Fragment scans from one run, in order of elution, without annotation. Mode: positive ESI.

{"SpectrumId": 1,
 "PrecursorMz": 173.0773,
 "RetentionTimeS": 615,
 "moz": [130.062, 131.925, 132.069, 132.094, 132.936, 133.909, 150.967, 151.937, 154.932, 154.967, 173.078],
 "height": [18, 6, 8, 7, 7, 7, 11, 7, 7, 10, 100]}

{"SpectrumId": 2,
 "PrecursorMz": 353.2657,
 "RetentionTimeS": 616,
 "moz": [91.962, 122.066, 135.103, 177.156, 183.104, 184.070, 191.066, 221.073, 239.081, 251.050, 252.094, 277.971, 323.150, 343.791, 347.161, 351.151, 351.225, 353.269],
 "height": [4, 5, 5, 4, 7, 8, 5, 4, 11, 4, 6, 4, 4, 7, 4, 8, 70, 100]}

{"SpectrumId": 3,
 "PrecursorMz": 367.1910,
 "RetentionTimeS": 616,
 "moz": [107.087, 135.096, 150.095, 168.064, 169.053, 177.161, 195.138, 267.208, 268.096, 313.191, 321.190, 331.206, 347.322, 349.757, 352.359, 362.052, 365.136, 367.195],
 "height": [6, 7, 7, 6, 8, 7, 7, 8, 6, 6, 6, 7, 6, 7, 7, 6, 19, 100]}

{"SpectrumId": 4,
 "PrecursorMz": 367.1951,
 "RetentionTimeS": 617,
 "moz": [107.085, 117.061, 123.114, 130.998, 138.084, 138.987, 178.078, 184.100, 202.904, 294.200, 311.299, 341.089, 341.137, 348.103, 361.903, 365.138, 365.362, 367.192],
 "height": [7, 6, 6, 5, 6, 5, 7, 5, 6, 8, 5, 6, 6, 5, 5, 24, 8, 100]}

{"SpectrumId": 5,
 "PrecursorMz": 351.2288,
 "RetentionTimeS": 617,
 "moz": [80.058, 131.044, 140.862, 163.150, 168.006, 181.058, 184.070, 228.964, 248.120, 264.268, 271.943, 309.216, 331.210, 343.280, 343.417, 344.294, 349.207, 351.227],
 "height": [8, 7, 8, 6, 11, 12, 23, 6, 12, 35, 9, 9, 11, 7, 8, 7, 10, 100]}

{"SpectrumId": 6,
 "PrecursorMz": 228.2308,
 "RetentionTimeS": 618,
 "moz": [83.082, 91.980, 97.096, 98.977, 115.964, 120.975, 136.123, 140.000, 143.958, 144.963, 145.959, 158.014, 187.109, 193.107, 206.006, 207.052, 211.163, 228.233],
 "height": [3, 3, 3, 4, 11, 3, 5, 2, 4, 5, 4, 5, 2, 3, 2, 4, 2, 100]}

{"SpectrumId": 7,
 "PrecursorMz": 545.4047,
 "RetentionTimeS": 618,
 "moz": [89.055, 109.102, 140.066, 184.075, 190.013, 235.159, 250.034, 269.077, 349.182, 369.270, 372.262, 392.287, 462.779, 514.352, 528.014, 542.460, 542.640, 545.402],
 "height": [2, 2, 3, 13, 2, 3, 3, 2, 2, 2, 2, 3, 3, 2, 2, 6, 2, 100]}

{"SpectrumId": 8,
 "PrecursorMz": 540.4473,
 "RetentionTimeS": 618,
 "moz": [89.058, 104.111, 125.000, 133.083, 136.067, 177.110, 178.111, 184.074, 308.098, 327.200, 360.143, 367.322, 370.768, 401.299, 411.034, 456.976, 538.423, 540.455],
 "height": [61, 13, 11, 53, 15, 17, 15, 51, 13, 62, 14, 30, 15, 22, 13, 14, 53, 100]}

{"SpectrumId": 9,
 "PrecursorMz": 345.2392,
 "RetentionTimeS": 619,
 "moz": [135.916, 136.068, 161.095, 163.074, 184.073, 220.905, 241.231, 241.936, 259.195, 263.872, 265.192, 273.168, 304.889, 307.261, 313.265, 326.239, 328.223, 345.240],
 "height": [4, 8, 4, 12, 6, 5, 4, 5, 4, 4, 5, 4, 5, 7, 6, 5, 4, 100]}

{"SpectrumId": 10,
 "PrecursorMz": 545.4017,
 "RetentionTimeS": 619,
 "moz": [90.065, 104.104, 132.959, 133.087, 184.073, 240.885, 257.826, 367.210, 368.200, 412.017, 417.260, 446.490, 479.826, 482.238, 518.824, 526.317, 534.279, 545.406],
 "height": [5, 6, 5, 6, 10, 6, 6, 6, 6, 7, 6, 7, 6, 6, 6, 6, 6, 100]}

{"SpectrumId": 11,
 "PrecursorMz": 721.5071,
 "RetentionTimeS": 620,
 "moz": [136.061, 144.076, 146.980, 184.070, 208.019, 243.151, 274.218, 341.313, 343.127, 542.497, 543.499, 585.257, 666.481, 671.141, 688.155, 719.484, 719.549, 721.505],
 "height": [3, 3, 3, 34, 3, 3, 3, 4, 3, 5, 4, 4, 7, 3, 3, 7, 7, 100]}

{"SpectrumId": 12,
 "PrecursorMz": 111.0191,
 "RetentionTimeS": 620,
 "moz": [78.000, 78.998, 83.997, 87.002, 88.003, 93.000, 97.009, 98.007, 99.014, 99.990, 100.014, 106.010, 106.989, 107.014, 109.019],
 "height": [6, 25, 6, 14, 100, 15, 26, 9, 8, 6, 58, 15, 11, 9, 21]}

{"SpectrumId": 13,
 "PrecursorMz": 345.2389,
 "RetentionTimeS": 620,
 "moz": [156.965, 161.834, 162.910, 240.234, 241.992, 263.773, 264.273, 280.840, 282.222, 284.263, 305.251, 306.067, 319.080, 322.736, 329.058, 343.191, 343.723, 345.239],
 "height": [4, 5, 5, 5, 4, 4, 4, 4, 5, 4, 8, 5, 4, 7, 4, 11, 4, 100]}

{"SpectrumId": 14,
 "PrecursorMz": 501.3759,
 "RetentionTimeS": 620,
 "moz": [127.997, 129.056, 136.061, 181.101, 184.072, 192.989, 284.919, 294.229, 307.141, 343.277, 350.211, 350.682, 361.161, 362.265, 444.129, 499.226, 499.326, 501.372],
 "height": [3, 6, 4, 5, 4, 4, 5, 6, 4, 4, 4, 5, 5, 4, 4, 7, 5, 100]}

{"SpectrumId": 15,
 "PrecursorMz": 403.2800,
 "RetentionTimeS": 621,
 "moz": [179.012, 189.045, 205.079, 223.030, 267.055, 293.149, 343.190, 344.207, 361.170, 361.207, 363.152, 372.418, 401.157, 401.191, 401.261, 401.290, 401.348, 403.282],
 "height": [2, 2, 2, 2, 2, 2, 10, 3, 2, 5, 2, 2, 2, 2, 3, 3, 2, 100]}

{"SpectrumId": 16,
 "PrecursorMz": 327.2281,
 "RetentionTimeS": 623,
 "moz": [83.000, 156.887, 202.872, 237.901, 243.882, 247.858, 263.232, 271.114, 274.054, 279.894, 284.299, 285.294, 286.221, 286.309, 287.312, 308.980, 316.951, 325.275],
 "height": [34, 35, 42, 45, 48, 37, 29, 55, 56, 37, 29, 42, 40, 31, 95, 58, 31, 100]}

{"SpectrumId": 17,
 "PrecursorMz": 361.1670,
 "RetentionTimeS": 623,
 "moz": [143.001, 153.991, 169.011, 177.021, 199.001, 204.992, 209.016, 211.030, 223.026, 227.015, 227.045, 231.034, 239.034, 263.052, 264.066, 342.249, 359.229, 361.163],
 "height": [18, 20, 27, 17, 33, 18, 19, 20, 60, 20, 25, 18, 29, 49, 19, 19, 20, 100]}

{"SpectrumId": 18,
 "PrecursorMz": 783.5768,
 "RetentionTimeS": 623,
 "moz": [184.072, 185.077, 403.283, 404.282, 780.556, 781.563, 783.570],
 "height": [100, 5, 58, 18, 23, 13, 5]}

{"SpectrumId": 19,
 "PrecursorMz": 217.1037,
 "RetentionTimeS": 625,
 "moz": [80.948, 84.959, 90.978, 95.087, 97.065, 115.961, 127.043, 131.001, 133.927, 135.922, 137.067, 143.938, 151.939, 174.951, 176.954, 180.140, 207.134, 217.103],
 "height": [6, 6, 10, 10, 11, 8, 14, 13, 34, 20, 12, 7, 11, 8, 15, 11, 8, 100]}

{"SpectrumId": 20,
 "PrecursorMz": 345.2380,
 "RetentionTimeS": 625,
 "moz": [103.055, 150.978, 154.079, 163.083, 184.071, 184.105, 208.115, 214.125, 217.783, 226.881, 231.872, 243.088, 261.840, 283.001, 338.200, 343.183, 343.208, 345.238],
 "height": [9, 7, 7, 10, 19, 7, 16, 9, 7, 11, 7, 11, 10, 8, 8, 13, 18, 100]}

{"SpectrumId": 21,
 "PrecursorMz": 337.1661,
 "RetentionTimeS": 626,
 "moz": [123.040, 130.999, 150.982, 165.020, 174.986, 176.987, 184.984, 185.010, 192.997, 198.999, 200.999, 223.003, 226.049, 239.030, 264.839, 319.190, 335.154, 337.163],
 "height": [8, 9, 9, 19, 15, 9, 9, 24, 10, 16, 16, 9, 9, 11, 12, 15, 10, 100]}

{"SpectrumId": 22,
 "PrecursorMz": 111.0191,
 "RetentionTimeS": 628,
 "moz": [77.997, 78.998, 88.003, 88.021, 91.007, 91.958, 92.001, 93.004, 96.009, 97.008, 98.006, 100.028, 101.010, 109.018],
 "height": [25, 58, 100, 19, 31, 9, 21, 21, 32, 36, 79, 18, 17, 36]}

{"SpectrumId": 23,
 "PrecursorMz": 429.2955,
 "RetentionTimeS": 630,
 "moz": [91.857, 134.998, 204.182, 264.850, 287.107, 290.082, 319.264, 343.255, 369.212, 370.219, 375.166, 387.189, 394.277, 426.285, 426.352, 427.250, 427.305, 429.297],
 "height": [8, 9, 8, 10, 7, 9, 10, 8, 8, 9, 9, 8, 11, 19, 8, 36, 47, 100]}

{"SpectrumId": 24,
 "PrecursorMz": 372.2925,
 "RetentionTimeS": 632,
 "moz": [81.073, 95.084, 116.054, 123.116, 124.093, 144.101, 185.013, 185.079, 261.028, 268.293, 291.921, 328.225, 355.269, 362.252, 368.275, 369.220, 370.293, 372.294],
 "height": [9, 8, 9, 18, 10, 8, 9, 9, 8, 17, 9, 8, 13, 10, 10, 9, 16, 100]}

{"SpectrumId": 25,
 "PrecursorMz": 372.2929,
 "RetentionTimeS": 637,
 "moz": [82.939, 109.101, 161.122, 162.905, 163.112, 164.915, 176.063, 220.906, 228.280, 245.892, 256.908, 259.980, 268.300, 269.300, 285.821, 355.260, 370.293, 372.291],
 "height": [7, 6, 5, 7, 6, 5, 5, 5, 7, 5, 5, 6, 8, 8, 6, 7, 11, 100]}

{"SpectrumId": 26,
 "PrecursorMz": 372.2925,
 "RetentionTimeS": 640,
 "moz": [81.071, 87.025, 89.024, 101.038, 106.015, 145.024, 169.157, 223.135, 247.162, 262.149, 268.267, 268.298, 269.259, 269.309, 326.279, 355.260, 370.301, 372.289],
 "height": [3, 4, 6, 6, 5, 7, 3, 3, 3, 5, 4, 30, 3, 3, 7, 9, 6, 100]}

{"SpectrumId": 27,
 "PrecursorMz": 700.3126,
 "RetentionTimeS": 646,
 "moz": [124.998, 184.073, 185.073, 581.237, 637.306, 659.286, 660.291, 661.293],
 "height": [6, 100, 4, 6, 9, 96, 32, 4]}

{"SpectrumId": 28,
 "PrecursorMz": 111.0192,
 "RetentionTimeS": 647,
 "moz": [78.999, 79.997, 81.002, 83.996, 87.004, 88.004, 92.002, 93.004, 97.009, 98.002, 100.012, 101.011, 106.015, 109.023, 111.021],
 "height": [27, 8, 5, 18, 12, 100, 10, 13, 50, 23, 29, 24, 16, 33, 10]}

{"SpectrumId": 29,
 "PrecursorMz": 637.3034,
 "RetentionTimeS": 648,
 "moz": [125.123, 147.116, 163.010, 256.806, 337.023, 339.028, 393.085, 522.264, 525.177, 541.266, 572.274, 581.249, 582.256, 593.202, 594.318, 616.222, 635.369, 637.303],
 "height": [6, 15, 6, 5, 30, 5, 10, 6, 25, 5, 6, 36, 21, 5, 6, 5, 7, 100]}

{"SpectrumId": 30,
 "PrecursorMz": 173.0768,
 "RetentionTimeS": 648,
 "moz": [128.957, 131.088, 132.985, 154.968, 173.076],
 "height": [7, 9, 10, 6, 100]}

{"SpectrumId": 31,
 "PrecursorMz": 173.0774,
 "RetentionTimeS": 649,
 "moz": [89.905, 130.056, 133.914, 142.977, 153.959, 164.969, 173.076],
 "height": [7, 7, 4, 6, 5, 7, 100]}

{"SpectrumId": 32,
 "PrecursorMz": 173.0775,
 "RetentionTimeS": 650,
 "moz": [90.977, 98.973, 119.063, 122.012, 130.063, 133.926, 165.963, 173.079],
 "height": [6, 6, 9, 11, 17, 5, 7, 100]}

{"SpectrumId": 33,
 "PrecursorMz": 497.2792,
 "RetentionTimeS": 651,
 "moz": [85.027, 144.104, 184.071, 363.147, 367.204, 385.150, 409.660, 414.088, 415.082, 441.218, 449.281, 453.125, 470.243, 472.128, 477.819, 494.557, 495.260, 497.277],
 "height": [5, 3, 6, 3, 3, 3, 4, 4, 3, 12, 4, 3, 3, 4, 3, 10, 3, 100]}

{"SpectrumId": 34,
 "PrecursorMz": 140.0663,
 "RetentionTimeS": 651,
 "moz": [80.947, 83.084, 84.994, 96.077, 114.083, 115.964, 116.970, 116.986, 117.944, 126.965, 140.066],
 "height": [6, 8, 10, 20, 7, 8, 7, 7, 5, 16, 100]}

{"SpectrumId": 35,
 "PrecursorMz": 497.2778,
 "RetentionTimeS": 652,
 "moz": [184.070, 246.867, 282.942, 284.822, 293.978, 312.153, 320.986, 333.959, 449.122, 454.127, 458.221, 467.134, 472.168, 494.333, 494.556, 495.382, 495.562, 497.277],
 "height": [5, 3, 3, 3, 3, 3, 3, 4, 8, 4, 3, 3, 3, 4, 11, 5, 8, 100]}

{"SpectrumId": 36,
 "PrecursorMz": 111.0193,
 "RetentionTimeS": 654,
 "moz": [78.998, 83.994, 88.004, 89.000, 91.008, 92.006, 97.009, 97.104, 97.999, 105.013, 106.011, 109.017, 111.020],
 "height": [29, 19, 46, 12, 15, 11, 100, 9, 11, 9, 11, 14, 9]}

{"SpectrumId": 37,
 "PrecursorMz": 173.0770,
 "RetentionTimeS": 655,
 "moz": [126.000, 133.939, 136.925, 145.096, 151.940, 154.964, 173.077],
 "height": [4, 6, 6, 7, 7, 13, 100]}

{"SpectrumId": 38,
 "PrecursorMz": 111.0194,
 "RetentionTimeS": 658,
 "moz": [78.998, 79.997, 88.001, 89.002, 97.009, 97.028, 97.977, 98.006, 100.011, 101.017, 102.957, 106.014, 109.016],
 "height": [66, 59, 66, 68, 79, 19, 23, 59, 100, 16, 16, 31, 62]}

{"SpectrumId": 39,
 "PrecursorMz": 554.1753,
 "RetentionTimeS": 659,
 "moz": [207.030, 223.063, 224.061, 225.040, 226.045, 266.999, 281.051, 282.053, 285.006, 297.079, 299.063, 355.068, 356.069, 357.065, 371.101, 372.101, 373.103, 374.087],
 "height": [12, 60, 12, 41, 8, 10, 21, 7, 14, 13, 36, 41, 11, 8, 100, 18, 9, 5]}

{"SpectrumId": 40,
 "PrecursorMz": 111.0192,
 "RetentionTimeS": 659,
 "moz": [79.997, 83.048, 88.004, 88.021, 88.972, 89.002, 89.059, 91.022, 97.008, 98.009, 100.013, 106.016, 107.012, 109.021],
 "height": [14, 14, 55, 10, 17, 16, 11, 14, 100, 33, 31, 17, 12, 12]}

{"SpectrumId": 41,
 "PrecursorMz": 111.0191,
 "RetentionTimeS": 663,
 "moz": [74.928, 78.998, 80.997, 83.995, 88.004, 97.008, 98.005, 100.010, 101.005, 106.014, 109.014],
 "height": [6, 26, 7, 5, 100, 40, 8, 35, 12, 6, 13]}

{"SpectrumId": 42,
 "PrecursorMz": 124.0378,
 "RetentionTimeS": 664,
 "moz": [97.077, 100.019, 102.971, 115.961, 116.974, 124.038],
 "height": [3, 2, 3, 8, 2, 100]}

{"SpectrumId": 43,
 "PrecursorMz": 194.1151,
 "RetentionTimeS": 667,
 "moz": [107.068, 125.141, 135.043, 149.131, 166.086, 169.990, 171.948, 190.920, 194.114],
 "height": [6, 9, 24, 4, 5, 6, 5, 8, 100]}

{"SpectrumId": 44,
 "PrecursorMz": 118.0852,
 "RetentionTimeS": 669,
 "moz": [76.930, 118.085],
 "height": [3, 100]}

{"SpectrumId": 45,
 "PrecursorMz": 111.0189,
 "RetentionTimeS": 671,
 "moz": [78.999, 85.996, 88.004, 90.996, 93.001, 97.008, 97.999, 98.994, 100.012, 100.910, 101.008, 106.019, 108.973, 109.016],
 "height": [51, 23, 100, 21, 40, 53, 40, 8, 65, 10, 22, 20, 8, 33]}

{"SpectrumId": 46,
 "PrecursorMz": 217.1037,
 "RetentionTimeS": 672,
 "moz": [80.942, 133.926, 135.927, 174.952, 176.953, 200.199, 217.103],
 "height": [6, 12, 11, 6, 5, 5, 100]}

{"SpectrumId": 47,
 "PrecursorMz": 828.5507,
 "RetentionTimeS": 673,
 "moz": [124.995, 146.980, 184.072, 206.054, 623.502, 645.486, 646.485, 647.501, 769.472, 770.483, 771.468, 828.555],
 "height": [5, 28, 100, 4, 5, 26, 18, 10, 23, 18, 5, 69]}

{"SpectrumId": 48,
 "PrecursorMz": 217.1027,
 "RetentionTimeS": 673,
 "moz": [109.074, 133.905, 133.929, 134.929, 135.923, 167.993, 169.951, 174.944, 217.103],
 "height": [8, 8, 8, 4, 6, 11, 7, 8, 100]}

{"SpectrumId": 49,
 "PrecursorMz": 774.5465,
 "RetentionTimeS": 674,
 "moz": [117.071, 133.104, 175.153, 184.074, 385.272, 386.273, 387.286, 390.276, 508.283, 631.570, 633.538, 634.521, 729.473, 770.504, 771.524, 772.502, 772.537, 774.548],
 "height": [10, 9, 9, 100, 63, 24, 9, 42, 11, 11, 17, 24, 9, 18, 17, 23, 21, 99]}

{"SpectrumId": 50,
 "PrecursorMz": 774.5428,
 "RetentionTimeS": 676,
 "moz": [93.069, 107.081, 147.117, 184.070, 292.279, 292.298, 305.285, 385.273, 386.273, 390.278, 605.547, 633.523, 634.526, 754.539, 770.504, 771.513, 772.566, 774.549],
 "height": [10, 9, 11, 97, 9, 11, 8, 59, 24, 22, 8, 21, 8, 10, 14, 13, 16, 100]}

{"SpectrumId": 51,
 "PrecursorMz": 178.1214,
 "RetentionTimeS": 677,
 "moz": [91.053, 119.049, 121.063, 134.067, 135.926, 136.925, 137.919, 153.932, 178.123],
 "height": [9, 27, 10, 6, 21, 9, 4, 15, 100]}

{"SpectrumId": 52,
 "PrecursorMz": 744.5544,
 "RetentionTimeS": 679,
 "moz": [105.070, 181.084, 183.845, 184.072, 185.076, 279.267, 354.273, 364.253, 385.276, 386.296, 599.491, 603.480, 603.533, 604.543, 605.536, 607.520, 742.566, 744.557],
 "height": [5, 7, 6, 100, 8, 6, 5, 7, 25, 7, 8, 5, 24, 25, 9, 7, 15, 50]}

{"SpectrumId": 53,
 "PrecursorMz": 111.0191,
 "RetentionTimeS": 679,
 "moz": [78.998, 88.001, 88.998, 91.006, 92.021, 96.991, 97.009, 98.001, 100.012, 102.067, 106.014, 107.012, 109.017],
 "height": [38, 72, 19, 19, 30, 17, 100, 62, 77, 11, 20, 17, 49]}

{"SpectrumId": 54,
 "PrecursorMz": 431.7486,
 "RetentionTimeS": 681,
 "moz": [86.094, 104.105, 184.071, 188.094, 203.116, 205.013, 213.018, 215.965, 216.141, 227.028, 231.141, 287.052, 344.675, 363.206, 375.206, 376.221, 389.218, 417.250],
 "height": [57, 27, 96, 54, 38, 29, 48, 31, 44, 27, 35, 31, 28, 39, 100, 29, 34, 54]}

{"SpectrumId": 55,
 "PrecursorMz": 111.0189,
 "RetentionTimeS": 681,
 "moz": [78.999, 83.988, 87.010, 88.003, 91.008, 97.008, 97.999, 99.013, 100.013, 101.012, 106.014, 108.103, 108.868, 109.018, 111.016],
 "height": [27, 11, 11, 82, 12, 100, 14, 13, 17, 7, 35, 15, 8, 44, 16]}

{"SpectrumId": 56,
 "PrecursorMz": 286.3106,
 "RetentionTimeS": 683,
 "moz": [113.095, 119.055, 120.962, 192.872, 204.916, 221.871, 225.179, 228.113, 228.894, 233.899, 234.903, 238.884, 244.887, 245.132, 261.887, 269.124, 281.900, 286.311],
 "height": [8, 8, 9, 7, 9, 6, 7, 6, 7, 10, 10, 15, 8, 7, 14, 7, 7, 100]}

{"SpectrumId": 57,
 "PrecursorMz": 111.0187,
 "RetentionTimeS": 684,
 "moz": [78.998, 88.002, 89.001, 97.010, 98.000, 98.012, 100.010, 106.015, 109.018],
 "height": [31, 100, 17, 30, 27, 25, 22, 9, 22]}

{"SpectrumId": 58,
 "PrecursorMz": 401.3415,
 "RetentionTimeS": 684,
 "moz": [97.063, 103.054, 107.084, 173.080, 177.125, 184.070, 184.887, 190.902, 193.202, 238.954, 294.156, 332.062, 365.324, 371.251, 383.333, 390.775, 399.282, 401.340],
 "height": [29, 8, 8, 8, 14, 13, 8, 8, 10, 9, 12, 8, 9, 9, 11, 12, 24, 100]}

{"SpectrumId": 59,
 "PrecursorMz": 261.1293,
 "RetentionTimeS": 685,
 "moz": [80.943, 109.100, 161.107, 219.867, 226.066, 256.891, 259.147, 261.126],
 "height": [5, 9, 13, 8, 10, 9, 6, 100]}

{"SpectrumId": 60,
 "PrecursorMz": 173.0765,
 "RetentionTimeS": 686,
 "moz": [102.946, 113.034, 127.071, 130.060, 131.065, 131.087, 131.952, 133.927, 143.957, 148.942, 173.078],
 "height": [10, 9, 6, 20, 6, 6, 7, 5, 5, 5, 100]}

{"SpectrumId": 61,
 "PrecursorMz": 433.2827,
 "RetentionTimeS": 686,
 "moz": [86.093, 119.075, 163.020, 169.039, 184.073, 187.087, 203.115, 207.034, 216.137, 221.019, 233.047, 248.919, 277.069, 303.099, 377.222, 416.261, 431.742, 433.280],
 "height": [41, 15, 20, 16, 54, 23, 14, 18, 21, 20, 18, 13, 23, 15, 21, 13, 16, 100]}

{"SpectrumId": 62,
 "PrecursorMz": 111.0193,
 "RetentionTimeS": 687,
 "moz": [78.998, 88.003, 91.988, 92.994, 97.009, 98.007, 98.998, 99.995, 100.013, 101.009, 106.016, 108.990, 109.015],
 "height": [26, 100, 7, 11, 34, 16, 15, 11, 80, 12, 17, 15, 7]}

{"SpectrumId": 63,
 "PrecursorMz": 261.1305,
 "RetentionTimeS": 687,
 "moz": [132.997, 142.966, 178.094, 179.939, 221.157, 227.127, 261.130],
 "height": [12, 10, 12, 14, 8, 9, 100]}

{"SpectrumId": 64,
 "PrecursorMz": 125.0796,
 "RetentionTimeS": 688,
 "moz": [83.058, 107.032, 115.964, 116.969, 120.891, 125.077],
 "height": [8, 8, 35, 11, 9, 100]}

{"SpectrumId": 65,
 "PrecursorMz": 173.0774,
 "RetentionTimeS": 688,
 "moz": [130.062, 133.931, 141.955, 151.939, 153.952, 173.079],
 "height": [15, 25, 11, 14, 8, 100]}

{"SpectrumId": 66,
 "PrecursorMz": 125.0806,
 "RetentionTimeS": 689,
 "moz": [102.952, 106.027, 115.960, 116.969, 125.077],
 "height": [4, 13, 6, 5, 100]}

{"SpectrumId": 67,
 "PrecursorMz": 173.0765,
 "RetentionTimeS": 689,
 "moz": [130.060, 130.086, 133.931, 145.957, 149.956, 153.960, 173.080],
 "height": [14, 5, 15, 8, 7, 6, 100]}

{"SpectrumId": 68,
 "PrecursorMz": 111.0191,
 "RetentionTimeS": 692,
 "moz": [78.999, 83.994, 88.003, 91.008, 97.008, 97.994, 100.014, 106.012, 109.017],
 "height": [27, 7, 71, 7, 100, 10, 18, 27, 15]}

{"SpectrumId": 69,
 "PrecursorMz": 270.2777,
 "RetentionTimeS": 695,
 "moz": [123.116, 132.986, 181.109, 189.108, 228.054, 229.955, 230.161, 270.280],
 "height": [8, 5, 8, 4, 7, 6, 8, 100]}

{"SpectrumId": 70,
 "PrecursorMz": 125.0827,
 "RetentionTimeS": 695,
 "moz": [83.902, 84.050, 96.080, 97.077, 112.952, 115.962, 116.971, 122.024, 125.082],
 "height": [19, 14, 11, 15, 11, 14, 37, 12, 100]}

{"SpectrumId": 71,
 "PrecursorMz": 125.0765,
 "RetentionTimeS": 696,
 "moz": [84.042, 110.974, 115.962, 116.970],
 "height": [42, 33, 100, 37]}

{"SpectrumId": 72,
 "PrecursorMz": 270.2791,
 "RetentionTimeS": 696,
 "moz": [83.084, 135.003, 191.007, 207.985, 253.153, 255.975, 267.265, 270.280],
 "height": [7, 6, 5, 6, 5, 9, 5, 100]}

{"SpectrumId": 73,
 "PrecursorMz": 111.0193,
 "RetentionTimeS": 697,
 "moz": [78.997, 79.997, 83.997, 88.005, 89.006, 93.001, 97.011, 100.014, 106.016, 109.018],
 "height": [27, 13, 5, 100, 16, 19, 71, 38, 17, 26]}

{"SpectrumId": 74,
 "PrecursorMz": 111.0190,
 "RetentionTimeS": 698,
 "moz": [78.998, 80.000, 83.997, 88.002, 93.001, 97.009, 98.000, 100.011, 101.009, 106.017, 107.010, 109.020],
 "height": [23, 15, 18, 100, 12, 57, 11, 17, 18, 25, 14, 32]}

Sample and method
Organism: Mus musculus
MS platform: maXis
Preparation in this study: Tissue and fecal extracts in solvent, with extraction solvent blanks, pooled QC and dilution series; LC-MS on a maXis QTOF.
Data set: CalTech murine model autism study
Keywords: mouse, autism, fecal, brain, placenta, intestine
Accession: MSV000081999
